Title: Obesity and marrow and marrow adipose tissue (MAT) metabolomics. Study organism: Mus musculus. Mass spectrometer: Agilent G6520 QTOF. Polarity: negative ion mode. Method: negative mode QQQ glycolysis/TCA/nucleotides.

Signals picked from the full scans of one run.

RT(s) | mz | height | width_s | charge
1342 | 291.085 | 1.4e3 | 19 | -
1342 | 545.994 | 1.4e3 | 9 | -
1345 | 808.121 | 1.8e4 | 4 | 1
1345 | 403.556 | 9.2e3 | 4 | -
1347 | 414.542 | 4.9e3 | 6 | 2
1352 | 808.121 | 1.4e4 | 5 | 1
1352 | 403.556 | 7.3e3 | 5 | 2
1352 | 830.101 | 1.8e3 | 4 | -
1358 | 744.086 | 2.4e4 | 9 | 1
1358 | 371.539 | 1.1e4 | 8 | 2
1358 | 766.081 | 3.4e3 | 7 | 1
1361 | 808.121 | 5.5e3 | 8 | -
1371 | 403.556 | 1.7e3 | 5 | -
1372 | 808.119 | 3.2e3 | 4 | -
1374 | 485.989 | 2.5e3 | 7 | -
1374 | 396.866 | 2.3e3 | 146 | -
1374 | 488.284 | 1.2e3 | 97 | -
1375 | 426.023 | 2.8e4 | 7 | 1
1375 | 448.004 | 2.7e3 | 6 | 1
1375 | 184.985 | 2.4e3 | 6 | -
1375 | 638.031 | 1.3e3 | 58 | -
1377 | 283.264 | 2.5e3 | 11 | 1
1378 | 406.543 | 2.9e3 | 12 | 2
1383 | 808.119 | 1.7e3 | 7 | -
1383 | 744.087 | 1.2e3 | 10 | 1
1395 | 160.841 | 1.2e3 | 20 | -
1395 | 128.035 | 1.1e3 | 13 | -
1403 | 247.041 | 1.3e3 | 77 | -
1412 | 293.894 | 1.2e3 | 15 | -
1413 | 364.890 | 4.0e3 | 73 | -
1413 | 489.281 | 1.6e3 | 13 | 1
1428 | 173.957 | 1.4e3 | 81 | -
1429 | 283.264 | 2.0e3 | 15 | -
1432 | 474.842 | 2.2e3 | 24 | -
1433 | 505.989 | 1.2e5 | 6 | 1
1433 | 527.971 | 1.0e4 | 12 | -
1433 | 547.946 | 5.9e3 | 6 | 1
1433 | 426.023 | 4.4e3 | 8 | 1
1433 | 558.064 | 2.8e3 | 10 | 1
1433 | 565.953 | 2.3e3 | 12 | 1
